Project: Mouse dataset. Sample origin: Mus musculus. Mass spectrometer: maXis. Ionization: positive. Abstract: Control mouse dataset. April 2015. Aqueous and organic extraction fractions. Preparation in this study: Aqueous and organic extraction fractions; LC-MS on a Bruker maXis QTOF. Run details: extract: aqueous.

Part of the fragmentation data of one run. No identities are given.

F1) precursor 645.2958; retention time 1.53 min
129.1026 23
183.1489 34
185.0910 97
211.1401 25
213.0858 100
245.0760 28
248.1609 53
326.1697 42
339.2010 19
488.2396 21
506.2422 25
588.2740 25
636.7829 19
645.2896 49

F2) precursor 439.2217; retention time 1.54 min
110.0719 100
120.0809 58
129.1024 51
136.0738 55
143.1169 71
199.1079 39
215.1385 55
227.1018 57
229.0763 35
244.0812 45
267.1053 85
354.1691 35
356.1467 40
424.1499 37

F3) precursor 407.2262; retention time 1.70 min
110.0698 51
120.0796 100
129.1018 64
130.0887 28
136.0760 49
147.0749 36
147.1100 39
173.1252 46
237.0883 30
240.0977 30
243.1090 28
272.1729 40
294.1844 30
407.2272 45

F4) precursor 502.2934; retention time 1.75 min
157.0973 18
158.0918 21
167.0801 20
175.1199 29
185.0925 37
187.1384 22
215.0994 30
215.1381 19
258.1070 18
271.1685 22
274.1422 32
302.1701 23
458.2636 27
502.2943 100

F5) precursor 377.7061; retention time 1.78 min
110.0719 33
120.0820 28
129.1011 54
130.0848 32
136.0760 57
147.1099 29
189.0850 22
215.1382 30
235.1434 22
244.1632 100
245.1639 29
249.0954 27
276.0992 22
294.1075 22

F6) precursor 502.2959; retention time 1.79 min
102.0542 17
110.0742 19
114.0542 17
155.1174 18
156.1105 28
175.1191 18
183.1132 35
185.0890 35
187.1453 32
200.1364 19
215.1388 28
274.1367 26
302.1725 21
502.2952 100

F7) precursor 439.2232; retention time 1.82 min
110.0709 100
120.0833 18
143.1179 43
171.1106 29
199.1068 35
215.1380 74
221.1021 43
227.1041 36
249.0997 26
267.1073 28
354.1709 36
354.6722 23
356.1412 37
396.1519 33

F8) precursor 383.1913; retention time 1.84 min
110.0717 24
115.0881 17
129.1013 20
130.0912 29
136.0756 28
144.0660 19
159.0560 17
171.0751 20
185.1672 18
223.1519 27
295.1891 18
313.2055 17
339.1581 17
383.1892 100

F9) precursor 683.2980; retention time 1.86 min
235.1089 10
253.1178 17
258.1141 11
356.1580 18
374.1867 11
375.1788 9
397.1714 12
413.1725 10
500.2108 10
525.2468 10
622.0287 100
623.0333 23
665.2875 13
683.2956 21

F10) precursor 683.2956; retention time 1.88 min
198.0866 22
216.0996 23
235.1073 14
253.1137 15
287.1351 15
374.1646 18
379.1601 13
397.1701 16
413.1747 12
482.1883 14
518.2204 14
622.0256 100
623.0248 19
683.2969 34

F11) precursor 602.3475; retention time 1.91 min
136.0731 24
155.0817 25
189.1227 100
197.1266 37
214.1556 36
224.1389 22
226.1210 38
243.1281 20
290.1688 63
291.1714 19
313.1869 26
361.2122 25
584.3437 29
600.3090 22

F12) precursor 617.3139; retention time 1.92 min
126.0891 30
129.1029 30
201.1279 36
215.0954 29
229.1162 25
243.0972 64
245.0724 71
258.1091 29
259.0924 29
260.1997 34
375.2345 35
540.0015 39
558.0174 25
617.3158 100

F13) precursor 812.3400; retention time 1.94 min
207.1108 19
288.1258 18
291.1378 17
327.1251 26
384.1500 18
414.1775 27
432.1799 37
471.1782 21
522.5835 18
533.2482 19
543.2222 24
560.2305 24
687.2748 17
812.3444 100

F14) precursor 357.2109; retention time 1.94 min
110.0705 18
130.0893 16
147.1123 27
157.0951 19
159.1119 100
167.0810 25
182.1275 15
185.0893 23
187.1057 14
197.1293 18
226.1551 13
244.1645 70
245.1738 21
301.1859 15

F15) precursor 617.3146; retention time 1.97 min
102.0540 38
126.0904 39
129.1033 62
147.1140 74
243.0898 39
245.0719 53
272.1625 43
285.1909 42
358.1313 47
359.1240 38
375.2274 40
477.9775 37
540.0038 55
617.3142 100

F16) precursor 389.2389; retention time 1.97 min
110.0705 29
120.0803 26
129.1042 39
136.0745 36
141.0975 30
147.1126 33
159.0890 29
159.1117 45
170.0565 30
171.1113 35
184.0693 33
195.0382 25
214.1541 25
244.1636 100

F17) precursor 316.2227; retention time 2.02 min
110.0741 28
120.0758 36
128.1054 21
129.1028 31
130.0866 30
171.1480 100
172.1532 21
173.1276 22
199.1430 27
217.1520 46
238.0841 21
255.1463 21
271.1152 24
272.1682 23

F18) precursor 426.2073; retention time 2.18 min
110.0713 31
120.0796 100
136.0746 55
147.1109 52
181.0631 54
186.1266 36
215.1367 36
217.0808 73
217.1211 37
226.1624 34
237.1223 77
238.1237 37
244.1655 100
386.1360 29

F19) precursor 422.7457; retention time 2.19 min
110.0712 25
120.0788 23
129.0665 35
129.1021 30
136.0755 28
146.0931 32
173.1281 100
196.1435 32
211.1200 23
213.1201 26
240.0962 30
244.1653 30
257.1646 28
386.1975 23

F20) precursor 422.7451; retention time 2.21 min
120.0823 50
129.1011 23
130.0858 25
147.1128 25
173.1273 100
201.1217 38
211.1172 21
217.0827 23
237.1195 18
239.1143 20
242.1497 31
258.1385 26
265.1161 18
295.1871 18

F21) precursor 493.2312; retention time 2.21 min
104.0538 38
130.0857 22
159.0749 20
172.1142 36
213.0878 34
215.1343 28
217.0776 20
217.1349 100
219.1346 23
231.0986 78
243.1324 25
245.1308 44
259.0962 21
272.1307 21

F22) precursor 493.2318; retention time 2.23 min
102.0534 16
151.0501 12
159.0785 9
172.1144 29
187.1415 12
213.0886 25
217.1355 100
218.1409 10
231.0962 32
232.0962 12
243.1308 17
245.1335 25
344.1818 11
374.1754 9

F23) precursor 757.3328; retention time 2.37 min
185.0924 21
196.0603 24
213.0849 30
226.0825 30
244.0954 40
244.1289 28
262.1024 29
326.1661 25
331.1249 24
331.1545 27
343.1709 24
400.1788 23
418.2030 22
757.3301 100

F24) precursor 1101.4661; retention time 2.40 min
138.0481 13
284.1217 16
413.1604 22
528.1971 38
656.2576 14
657.2522 13
727.2742 15
844.3667 100
845.3675 43
967.3778 14
984.4052 19
985.3892 14
1086.4413 13
1101.4735 71

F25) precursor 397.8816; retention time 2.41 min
102.0530 22
110.0712 18
112.0858 15
119.0488 21
120.0806 40
129.1022 22
130.0871 16
136.0752 100
147.1134 15
175.1167 17
195.0852 14
201.1042 17
248.1586 14
265.1181 16

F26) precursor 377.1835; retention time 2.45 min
110.0728 29
120.0805 100
121.0817 30
129.1010 51
130.0866 30
136.0772 26
147.1121 53
172.0758 32
183.1160 23
184.0710 26
217.0961 62
231.0869 24
262.1140 22
272.1724 48

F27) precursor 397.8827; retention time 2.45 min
110.0711 55
115.9594 26
119.0519 27
120.0798 50
129.1007 50
136.0755 100
147.1142 29
175.1144 26
183.1110 26
199.1030 26
201.1236 37
215.1404 22
225.0787 24
245.0812 23

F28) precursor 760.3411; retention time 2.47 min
129.1009 54
185.0913 45
196.0602 27
211.1421 30
213.0855 68
249.1045 63
298.1801 32
326.1680 34
377.1988 41
454.2365 31
478.2460 28
751.3167 36
751.8241 31
760.3428 100

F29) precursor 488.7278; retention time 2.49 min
120.0806 100
121.0831 10
140.0809 10
158.0909 7
175.1187 20
177.1028 19
205.0963 8
255.1445 36
256.1451 7
272.1706 13
276.1325 13
288.0824 12
343.2082 38
458.2349 16

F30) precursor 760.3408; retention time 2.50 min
129.1023 74
185.0909 78
196.0609 24
212.1384 25
213.0862 84
230.1485 48
249.1101 46
326.1693 43
377.2001 42
442.1584 24
454.2305 36
478.2451 24
751.3322 26
760.3418 100

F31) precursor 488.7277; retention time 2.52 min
120.0808 100
121.0844 10
140.0819 6
173.0553 5
175.1182 14
177.1018 15
191.1172 8
255.1439 32
272.1705 9
276.1337 10
288.0815 9
343.2068 24
359.1194 6
458.2336 13

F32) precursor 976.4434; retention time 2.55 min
175.1177 4
255.1462 4
272.1686 4
343.2109 14
458.2356 11
509.2302 3
608.2047 2
635.2477 3
679.9805 2
944.4673 2
959.4308 2
960.4203 2
973.4592 2
976.4436 100

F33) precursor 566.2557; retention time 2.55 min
102.0538 26
110.0702 28
120.0794 25
155.0808 27
201.0853 100
215.1390 38
217.0829 27
245.0750 44
252.1065 21
257.1192 31
421.6956 27
422.2104 23
458.2345 22
493.2482 38

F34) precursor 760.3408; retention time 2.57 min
129.1021 60
148.0600 17
183.1495 20
185.0922 78
211.1431 16
213.0868 94
230.1503 32
249.1066 28
308.1605 15
326.1693 38
377.2035 25
454.2291 35
478.2480 21
760.3390 100

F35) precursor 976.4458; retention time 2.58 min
175.1167 5
272.1748 4
303.1539 3
319.1825 4
343.2090 6
344.2194 4
440.2396 3
458.2357 12
459.2402 4
705.2891 4
742.3268 3
959.4098 4
973.5175 3
976.4477 100

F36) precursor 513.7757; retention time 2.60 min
110.0723 42
129.1011 38
147.1109 36
169.0963 32
181.0952 34
185.0925 32
185.1637 100
201.1200 40
209.0914 45
213.1573 64
242.1120 36
258.1431 41
347.1951 38
444.2422 78

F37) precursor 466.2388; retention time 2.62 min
127.0864 76
129.1013 62
130.0869 58
136.0732 52
147.1124 83
159.1134 56
171.0775 49
189.0882 99
201.1219 100
214.1541 67
217.0804 50
240.0942 75
242.1469 57
270.1439 50

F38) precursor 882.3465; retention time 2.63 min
207.1138 18
227.1019 35
235.1082 20
371.1567 15
399.1512 15
407.1520 18
458.1874 23
476.1975 100
477.1989 32
605.2538 14
633.2499 21
648.2383 14
777.2993 21
882.3468 98

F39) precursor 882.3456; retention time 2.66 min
207.1110 22
227.1010 22
371.1606 17
407.1568 11
458.1865 24
476.1978 100
477.2025 18
543.2025 10
591.2330 11
633.2556 14
690.2791 13
777.3044 22
864.3375 16
882.3416 87

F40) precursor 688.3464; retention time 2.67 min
102.0547 23
129.1017 18
147.1123 36
157.0618 18
198.1280 21
217.0784 34
218.1472 41
227.1743 22
229.0801 70
245.0761 58
358.1221 62
471.2039 29
686.3857 18
688.3481 100

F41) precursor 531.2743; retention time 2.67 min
110.0702 21
129.1041 30
157.0971 30
159.0785 20
173.0904 23
173.1280 27
181.0957 25
187.1456 22
199.1035 25
201.1248 28
217.0779 23
229.1539 100
242.1465 37
384.1491 23

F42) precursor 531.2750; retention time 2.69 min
102.0576 56
110.0703 52
120.0780 72
129.1024 63
159.0903 58
171.1138 53
173.1268 58
183.1121 59
185.0919 41
187.1445 40
201.1260 47
216.0967 40
229.1542 100
230.1519 57

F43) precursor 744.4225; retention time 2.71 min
126.0905 97
214.1534 58
242.1503 66
272.1595 61
325.1851 50
331.1965 48
343.1951 79
379.1961 51
414.2365 55
549.3049 45
584.3367 51
655.3701 45
726.4142 48
744.4254 100

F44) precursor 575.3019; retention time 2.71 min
129.1009 13
185.1643 100
186.1684 15
189.0870 24
213.1598 38
217.0809 35
234.1446 32
272.0858 21
290.0985 25
304.1133 12
333.2120 16
432.2768 12
488.1599 14
506.1747 22

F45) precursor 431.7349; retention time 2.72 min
110.0717 25
129.1024 35
136.0764 25
145.0978 27
147.1132 34
157.1328 100
169.0975 22
169.1318 23
185.1281 39
187.1431 24
199.1081 34
215.1384 24
227.1034 69
381.2102 26

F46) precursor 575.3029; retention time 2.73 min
129.1008 10
147.1125 10
185.1641 100
186.1675 11
189.0868 27
213.1592 30
217.0817 31
234.1455 31
290.0979 14
304.1129 11
333.2113 19
389.1661 12
488.1609 10
506.1700 14

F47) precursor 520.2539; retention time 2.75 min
110.0715 100
120.0789 41
129.1007 93
130.0859 35
136.0755 55
159.0931 38
171.1121 35
185.0907 38
201.0864 37
201.1229 54
213.0903 37
217.0832 57
219.0844 46
226.1172 43

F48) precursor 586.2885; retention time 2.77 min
104.0539 29
110.0711 100
129.1019 32
130.0850 39
136.0765 43
155.0901 45
186.0845 40
200.1020 48
228.1306 31
266.1237 35
288.1397 32
303.1469 38
332.1913 38
586.2867 63

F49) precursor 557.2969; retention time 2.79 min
129.1022 45
147.1131 60
181.0594 100
186.0846 25
198.0884 51
209.0553 43
215.1085 27
215.1368 25
225.0984 48
226.0818 52
260.1960 40
436.2452 33
513.2273 25
548.2838 31

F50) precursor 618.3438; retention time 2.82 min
159.0759 17
185.1636 20
213.0875 18
228.1322 29
230.1128 51
231.0974 31
248.1245 31
254.1490 100
272.1605 60
329.1785 14
371.2276 16
475.9891 17
477.9911 22
540.0057 63

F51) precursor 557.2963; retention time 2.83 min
129.1019 70
171.1121 45
173.0909 31
181.0593 100
183.1481 34
198.0877 63
209.0551 31
215.1339 33
243.1068 36
258.1034 31
279.1006 30
295.1397 34
436.2446 34
436.7499 43

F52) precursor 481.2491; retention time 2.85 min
102.0574 18
120.0799 35
129.1026 27
136.0750 26
158.0908 21
173.1280 100
175.1175 38
195.0753 18
201.1224 21
240.1047 19
240.1360 17
241.0824 25
323.0920 18
436.6809 18

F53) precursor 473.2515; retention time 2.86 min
110.0709 94
129.1011 84
136.0749 52
175.1172 100
197.1282 75
201.1232 48
205.0080 45
215.1387 92
217.0811 65
219.0229 45
229.0084 50
304.1601 46
374.2128 49
403.2285 65

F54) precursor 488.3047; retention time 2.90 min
110.0719 88
120.0826 88
129.1021 82
130.0897 57
146.0608 55
156.0749 69
173.1284 100
187.0705 47
199.1052 53
201.1207 79
227.1014 49
231.0939 77
240.1325 53
255.1440 68

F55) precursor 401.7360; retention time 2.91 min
110.0706 48
120.0803 54
127.0859 47
129.1014 60
130.0884 41
141.1002 74
143.1157 76
152.0710 45
159.1129 61
169.0972 40
173.0925 63
175.1195 41
186.1236 100
209.0900 40

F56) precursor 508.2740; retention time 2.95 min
110.0700 68
120.0819 48
129.0645 61
129.1009 100
136.0758 46
147.1125 52
169.1339 45
186.0878 63
196.1457 57
197.1274 75
201.1226 51
240.1358 51
244.1668 44
461.2350 68

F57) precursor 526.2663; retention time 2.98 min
110.0716 75
120.0800 46
129.1013 44
130.0880 39
136.0745 51
157.0964 88
158.0932 70
173.1276 86
186.0840 43
187.1065 99
228.1350 100
244.1621 57
274.1184 36
313.2202 39

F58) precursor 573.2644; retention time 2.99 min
110.0709 48
129.1008 94
136.0758 44
147.0758 50
173.0913 44
183.1110 50
199.1778 54
201.1218 100
213.0864 44
215.1376 47
227.1701 58
230.1150 66
243.1353 45
244.1650 49

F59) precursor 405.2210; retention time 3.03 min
102.0546 46
110.0712 58
120.0806 68
129.1029 73
130.0884 37
136.0746 93
143.1169 100
157.1322 45
159.0898 34
159.1122 49
171.1116 36
175.1198 35
215.1364 44
223.1077 43

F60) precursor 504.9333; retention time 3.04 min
110.0707 90
120.0808 68
129.1022 92
130.0877 47
175.1181 55
187.0705 67
201.1240 100
215.1403 60
240.1348 55
243.1320 60
244.1680 58
258.1449 53
291.1384 48
320.1627 49

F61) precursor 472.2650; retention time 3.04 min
110.0708 93
127.0883 53
129.1023 89
130.0846 52
136.0757 93
147.0757 100
175.1189 62
185.1248 48
185.1648 67
201.1236 48
212.1031 56
215.1401 69
243.1316 52
260.1595 64

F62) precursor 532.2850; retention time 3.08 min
129.1021 84
136.0750 54
155.0801 65
169.0982 57
173.0943 49
173.1268 88
183.0739 49
183.1494 58
185.0906 50
187.1044 80
201.1212 61
211.1437 46
240.1322 50
244.1648 100

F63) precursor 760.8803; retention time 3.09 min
169.0969 27
213.0858 18
240.1327 41
241.0823 20
259.0898 16
342.1294 100
343.1299 15
360.1366 24
408.2219 15
413.1659 60
431.1766 33
444.2444 36
545.7992 21
612.3354 26

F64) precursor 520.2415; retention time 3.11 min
102.0530 44
110.0712 72
120.0803 100
129.1012 69
130.0865 53
173.1263 61
175.1172 57
185.1643 53
240.1341 60
241.0799 44
259.0966 46
362.1790 44
424.6765 49
460.1976 54

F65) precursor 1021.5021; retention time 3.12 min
488.1587 19
506.1748 26
587.2281 17
605.2432 17
700.3209 18
704.3079 19
718.3257 65
719.3195 29
799.3889 25
817.3951 65
818.3938 28
916.4636 51
917.4551 26
1021.5023 100

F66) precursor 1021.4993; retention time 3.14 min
304.1141 29
429.2316 26
506.1642 29
518.2113 30
587.2267 33
700.3084 39
718.3210 67
719.3297 40
799.3884 44
817.3868 81
916.4559 65
917.4548 32
1019.5245 25
1021.5062 100

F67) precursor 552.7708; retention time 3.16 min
129.1012 37
155.0812 52
159.1111 37
169.1323 34
175.1189 49
215.1373 88
243.1333 41
256.1276 48
344.1845 33
361.2191 59
431.7064 100
432.2077 51
432.7091 30
476.2463 28

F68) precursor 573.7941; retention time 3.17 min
129.1027 100
146.0633 44
147.1106 42
169.0929 31
173.1288 38
187.1033 32
226.1165 71
244.0932 68
244.1277 44
257.1614 65
258.1450 61
275.1665 34
357.1711 35
573.7915 70

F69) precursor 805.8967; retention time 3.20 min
213.0853 20
241.0806 20
259.0920 22
298.1410 21
316.1115 17
324.1155 18
342.1294 100
343.1345 18
360.1401 20
413.1641 60
431.1767 17
472.2744 32
591.3096 16
640.3657 42

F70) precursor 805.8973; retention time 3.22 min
169.0965 20
213.0873 28
241.0804 29
259.0932 24
276.1497 18
298.1384 24
342.1302 100
360.1416 32
413.1639 62
414.1670 22
472.2745 25
590.8194 35
591.3088 23
640.3703 43

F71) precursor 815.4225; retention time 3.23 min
185.1254 43
241.0823 54
286.1396 68
300.1552 49
342.1320 76
357.1782 100
371.1944 53
442.2313 70
442.2660 53
470.2611 88
472.2751 41
655.3325 45
726.3761 65
815.4249 84

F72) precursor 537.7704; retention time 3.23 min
110.0700 44
120.0814 62
129.1017 54
136.0749 65
157.1321 83
171.1117 67
173.0919 41
173.1268 100
175.1199 53
187.1103 39
212.1035 51
216.1017 39
226.1151 39
229.1220 46

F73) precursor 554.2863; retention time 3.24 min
136.0750 37
143.0809 22
157.1333 100
175.1179 19
185.1278 75
187.1066 24
193.0964 24
221.0921 26
256.1653 44
258.1443 22
276.1542 19
279.0960 15
336.1201 31
407.1565 21

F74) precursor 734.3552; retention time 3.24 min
185.1286 35
242.1116 37
245.0762 37
314.0950 38
316.1104 35
357.1377 37
379.1245 75
397.1339 78
415.1449 91
468.1731 68
486.1820 100
504.1956 90
617.2764 60
734.3568 42

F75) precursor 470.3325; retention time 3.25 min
110.0701 100
116.0692 61
120.0790 100
129.1009 95
136.0755 88
143.1200 55
157.1333 53
169.0992 68
173.1270 53
183.1130 54
185.0518 51
187.1080 56
201.1191 55
244.1659 62

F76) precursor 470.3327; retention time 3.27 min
110.0720 81
120.0794 100
129.1028 71
136.0750 70
141.0672 45
141.1021 50
147.0788 50
173.1291 62
185.1636 36
186.0901 40
187.1056 42
197.1282 35
201.1232 58
213.1578 35

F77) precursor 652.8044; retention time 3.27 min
129.1019 100
147.1134 34
199.1088 30
213.0860 33
226.1167 64
229.0914 36
244.1278 37
258.1450 33
276.1548 25
314.1704 24
344.1253 31
415.1622 26
544.2073 34
652.8051 94

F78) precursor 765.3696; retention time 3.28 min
110.0698 25
167.0913 16
175.1174 20
178.1335 14
195.0861 15
224.1145 19
252.1091 17
309.1296 13
337.1982 43
365.1930 21
422.2120 13
708.8287 15
709.3262 13
765.3698 100

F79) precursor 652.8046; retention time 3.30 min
129.1026 100
130.0864 27
169.0984 17
199.1066 29
201.0880 18
213.0864 26
226.1179 60
229.0953 23
244.1294 24
258.1437 23
344.1252 26
355.1609 17
544.2038 27
652.8024 82

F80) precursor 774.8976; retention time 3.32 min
169.0975 27
213.0871 20
240.1338 45
241.0795 31
342.1290 100
343.1315 21
360.1387 22
413.1655 64
431.1755 25
472.2750 34
479.2588 17
559.8188 18
560.3155 16
640.3675 33

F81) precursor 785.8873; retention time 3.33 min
240.1321 44
241.0810 48
258.1449 44
259.0910 49
276.1559 26
341.1776 54
342.1307 78
342.1829 27
343.1343 28
360.1401 37
413.1636 53
472.2743 46
570.8086 30
785.8859 100

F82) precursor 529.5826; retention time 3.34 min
110.0719 38
120.0802 100
121.0858 31
129.1017 81
136.0763 51
143.1158 31
182.0784 31
198.0834 30
201.1216 35
215.1398 31
226.1157 60
241.0776 32
249.1213 38
331.1605 43

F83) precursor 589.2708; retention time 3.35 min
129.1018 8
147.1125 6
157.1331 100
158.1361 9
185.1283 45
185.1638 10
186.1313 7
200.1419 4
213.1584 4
248.1050 5
272.1707 4
282.0936 4
284.1955 4
306.0963 5

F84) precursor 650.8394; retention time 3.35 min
129.1016 37
147.1127 43
157.1329 100
185.1281 73
213.0864 21
215.1386 36
226.1186 19
240.0957 38
243.1341 36
246.1805 32
258.1067 28
301.1117 17
488.3073 21
620.2992 18

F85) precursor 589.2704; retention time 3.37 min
129.1012 7
147.1139 8
157.1331 100
158.1347 12
185.1275 41
185.1652 12
186.1299 7
197.1287 7
200.1395 14
201.1218 10
215.1365 9
228.1346 9
272.1721 16
284.1963 8

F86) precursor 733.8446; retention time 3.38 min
171.1130 10
227.0661 48
245.0746 26
288.1181 30
298.1019 9
316.1132 100
349.2046 26
387.1502 67
388.1570 15
462.2914 11
479.2070 10
486.2109 17
502.1714 10
678.3644 14

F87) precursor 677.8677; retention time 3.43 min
147.1122 26
157.1331 100
185.1276 88
186.0860 47
231.0961 22
259.1760 32
260.1920 24
283.1026 21
300.1279 24
359.2626 22
439.2328 26
484.2501 28
513.2264 28
677.8751 42

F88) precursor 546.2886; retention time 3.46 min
120.0807 41
127.0862 57
129.1020 53
136.0753 63
141.1058 32
147.1120 40
155.0805 100
171.1129 39
187.1447 37
198.1191 40
201.1222 40
226.1169 58
235.1091 33
288.1176 34

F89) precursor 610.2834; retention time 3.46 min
102.0528 10
120.0812 11
136.0764 14
175.1186 20
201.1234 100
202.1255 18
209.0910 11
229.1167 43
230.1245 10
256.1281 11
361.2172 28
431.7073 25
432.2068 19
476.2477 19

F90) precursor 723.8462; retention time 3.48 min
120.0787 38
129.1020 34
174.0587 50
183.1116 45
201.1227 98
204.1344 42
211.1079 44
245.0750 53
288.0999 100
291.1662 56
373.1312 37
435.1661 34
438.2300 39
488.2735 49

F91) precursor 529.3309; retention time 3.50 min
110.0730 32
129.1022 34
130.0490 31
136.0756 39
147.0753 61
147.1135 34
157.1335 100
159.0918 31
175.1180 52
185.1269 86
185.1650 62
213.1603 37
215.1394 73
298.2103 58
